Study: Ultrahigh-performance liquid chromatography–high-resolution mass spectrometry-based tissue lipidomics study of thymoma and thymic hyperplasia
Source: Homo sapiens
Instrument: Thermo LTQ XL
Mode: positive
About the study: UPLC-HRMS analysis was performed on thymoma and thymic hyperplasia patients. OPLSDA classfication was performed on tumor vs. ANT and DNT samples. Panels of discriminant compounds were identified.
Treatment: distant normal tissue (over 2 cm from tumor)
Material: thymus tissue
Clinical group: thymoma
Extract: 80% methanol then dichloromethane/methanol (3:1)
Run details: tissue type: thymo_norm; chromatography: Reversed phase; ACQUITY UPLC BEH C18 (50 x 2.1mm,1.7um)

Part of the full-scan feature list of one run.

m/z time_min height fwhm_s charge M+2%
735.563 6.34 3.1e3 16 - -
729.589 6.35 1.8e4 12 1 -
782.617 6.35 4.8e3 10 - -
804.548 6.35 4.7e3 10 - -
790.535 6.35 4.3e3 7 1 -
198.085 6.39 8.4e3 5 - -
783.552 6.39 7.0e3 12 - -
180.081 6.39 3.9e3 6 - -
339.333 6.39 3.8e3 16 - -
732.584 6.39 3.7e3 11 - -
723.513 6.40 3.1e3 12 - -
110.008 6.40 3.0e3 9 - -
338.322 6.42 3.6e3 8 - -
805.552 6.42 3.6e3 9 - -
199.962 6.46 6.4e3 17 - -
384.365 6.46 4.9e3 14 - -
537.168 6.46 3.8e3 20 - -
128.070 6.46 3.6e3 102 - -
580.493 6.46 3.6e3 14 - -
161.071 6.49 5.0e3 7 - -
175.163 6.51 6.0e3 5 - -
157.134 6.51 5.4e3 22 - -
444.423 6.51 3.1e3 9 - -
198.083 6.52 1.1e4 8 - -
338.330 6.56 6.6e3 11 - -
790.572 6.58 5.4e3 10 - -
151.061 6.59 4.7e3 28 - -
724.527 6.61 2.0e4 14 1 13
522.596 6.61 3.7e3 17 - -
606.508 6.63 6.3e3 10 1 -
698.511 6.64 1.1e4 13 1 -
758.466 6.64 8.7e3 13 - -
758.511 6.66 2.2e4 12 1 -
758.641 6.66 1.6e4 13 1 21
834.598 6.66 1.4e4 13 1 -
759.621 6.66 1.2e4 6 - -
758.681 6.66 1.1e4 10 1 -
338.333 6.66 7.1e3 9 - -
384.365 6.66 5.4e3 20 - -
385.359 6.66 5.1e3 20 - -
399.263 6.66 5.0e3 12 - -
759.425 6.66 3.6e3 5 - -
328.285 6.66 3.2e3 13 - -
758.842 6.66 3.0e3 7 - -
198.084 6.68 1.2e4 7 - -
777.542 6.68 5.6e3 9 2 -
780.550 6.69 3.9e4 11 1 -
759.534 6.69 1.4e4 9 1 -
189.645 6.69 1.3e4 14 - -
789.667 6.69 9.7e3 17 1 -
874.536 6.69 7.4e3 12 1 -
966.337 6.69 4.7e3 17 - -
942.525 6.69 4.6e3 12 - -
758.822 6.69 4.4e3 9 - -
837.547 6.69 4.4e3 22 - -
758.867 6.69 3.9e3 7 - -
385.338 6.69 3.8e3 38 - -
846.541 6.69 3.7e3 13 - -
198.002 6.69 3.3e3 13 - -
398.762 6.71 1.2e4 13 - -
842.519 6.71 8.6e3 14 1 -
796.524 6.71 8.5e3 9 1 -
759.650 6.71 6.9e3 11 - -
572.441 6.71 6.5e3 22 - -
759.471 6.71 6.2e3 10 - -
770.058 6.71 5.6e3 4 - -
189.896 6.71 5.3e3 15 - -
836.542 6.71 5.1e3 18 - -
826.543 6.71 4.5e3 21 - -
391.291 6.71 4.2e3 10 - -
186.149 6.71 3.7e3 25 - -
286.238 6.71 3.4e3 19 - -
700.571 6.71 3.4e3 9 - -
355.368 6.71 3.1e3 16 - -
758.476 6.72 1.1e4 11 1 -
758.342 6.72 4.8e3 8 3 -
914.530 6.72 4.4e3 14 - -
199.968 6.72 4.4e3 9 - -
352.321 6.72 3.7e3 11 - -
758.326 6.72 3.6e3 9 2 -
445.399 6.72 3.3e3 78 - -
758.626 6.74 1.9e4 14 - -
690.506 6.74 6.1e3 11 1 -
758.702 6.74 6.1e3 12 - -
758.447 6.74 5.8e3 14 - -
785.554 6.74 5.4e3 10 - -
259.966 6.74 4.9e3 35 - -
758.383 6.74 4.2e3 11 - -
782.546 6.74 3.9e3 5 - -
758.222 6.74 3.7e3 9 2 -
767.685 6.76 2.0e4 22 1 20
198.088 6.76 1.3e4 28 - -
199.964 6.76 1.1e4 16 - -
759.516 6.76 9.0e3 13 - -
785.621 6.76 7.0e3 13 - -
799.843 6.76 5.5e3 38 - -
784.516 6.76 5.5e3 6 - -
784.641 6.76 4.3e3 14 - -
428.392 6.76 3.7e3 60 - -
265.144 6.76 3.1e3 23 - -
198.006 6.76 3.0e3 31 - -
806.565 6.77 7.8e3 16 - -
429.485 6.77 5.4e3 20 - -
411.769 6.77 4.4e3 7 - -
769.559 6.77 3.7e3 9 - -
429.366 6.77 3.3e3 24 - -
1046.792 6.77 3.2e3 29 - -
196.149 6.77 3.1e3 13 - -
423.306 6.79 8.5e3 17 - -
385.342 6.79 6.8e3 20 - -
384.330 6.81 7.2e3 19 - -
780.633 6.81 6.8e3 37 - -
338.327 6.81 5.7e3 21 - -
682.487 6.81 3.2e3 52 - -
198.085 6.82 1.1e4 14 - -
166.086 6.82 4.2e3 26 - -
784.565 6.84 1.4e4 8 1 -
232.050 6.84 3.1e3 66 - -
758.607 6.86 1.9e4 20 - -
767.540 6.86 1.7e4 10 - -
784.549 6.86 1.2e4 12 - -
199.960 6.86 7.6e3 6 - -
429.376 6.86 7.3e3 21 - -
429.478 6.86 4.9e3 11 - -
785.626 6.86 4.2e3 6 - -
133.105 6.87 4.2e3 22 - -
766.537 6.91 3.5e4 11 - -
632.524 6.91 3.4e4 10 1 8
781.638 6.91 3.3e3 16 - -
660.555 6.94 6.2e3 11 1 -
429.426 6.94 4.2e3 34 - -
100.512 6.96 9.8e3 7 - -
690.543 6.96 4.0e3 15 - -
136.061 6.96 3.2e3 15 - -
384.383 6.96 3.1e3 18 - -
193.974 6.97 3.2e3 8 - -
383.399 6.97 3.1e3 27 - -
384.337 6.99 1.4e4 33 - -
524.503 6.99 7.3e3 11 1 -
758.527 6.99 7.1e3 21 - -
199.964 7.01 7.6e3 18 - -
113.071 7.01 4.0e3 47 - -
799.849 7.01 3.6e3 14 - -
429.370 7.01 3.6e3 8 - -
380.316 7.01 3.0e3 38 - -
339.338 7.01 3.0e3 6 - -
199.962 7.04 6.5e3 11 - -
758.673 7.04 4.2e3 8 - -
758.480 7.04 3.7e3 10 - -
429.432 7.04 3.6e3 54 - -
759.508 7.04 3.3e3 14 - -
758.683 7.04 3.0e3 6 - -
495.581 7.06 5.5e3 11 - -
385.360 7.06 3.8e3 7 - -
355.368 7.06 3.0e3 55 - -
198.091 7.07 1.1e4 13 - -
338.331 7.07 6.8e3 13 - -
760.596 7.07 4.9e3 11 - -
831.898 7.07 4.9e3 10 - -
299.306 7.07 3.5e3 50 - -
720.553 7.09 2.9e4 13 - -
884.841 7.09 6.4e3 13 - -
885.844 7.09 6.1e3 9 - -
494.584 7.11 1.0e4 12 1 -
1157.012 7.11 9.5e3 11 1 40
758.640 7.11 7.9e3 7 - -
338.322 7.11 6.0e3 8 - -
384.370 7.11 5.8e3 58 - -
494.602 7.11 5.6e3 9 - -
494.542 7.11 5.5e3 6 - -
494.534 7.11 5.1e3 10 - -
774.541 7.12 1.3e4 12 - -
575.479 7.12 3.0e3 7 - -
717.589 7.14 1.2e4 13 1 -
721.556 7.14 1.0e4 15 1 -
236.113 7.14 6.3e3 12 - -
429.451 7.14 5.2e3 12 - -
161.071 7.14 5.1e3 15 - -
385.339 7.14 5.0e3 8 - -
766.550 7.16 4.8e3 10 - -
738.504 7.16 3.4e3 14 - -
430.387 7.16 3.0e3 9 - -
716.556 7.17 1.1e4 20 1 -
775.544 7.17 5.9e3 13 - -
718.601 7.17 3.5e3 7 - -
792.588 7.19 2.3e4 16 1 11
429.415 7.19 8.8e3 11 1 -
762.526 7.19 6.8e3 20 1 -
429.445 7.19 5.1e3 7 - -
767.698 7.19 3.9e3 10 - -
618.404 7.19 3.5e3 9 - -
380.316 7.19 3.1e3 11 - -
105.069 7.19 3.0e3 10 - -
682.538 7.21 4.2e3 10 - -
100.112 7.22 5.4e3 27 - -
145.017 7.26 3.3e3 22 - -
746.568 7.27 1.7e4 16 1 14
880.588 7.27 7.7e3 11 1 -
812.541 7.27 7.6e3 23 1 -
139.050 7.29 5.1e3 4 - -
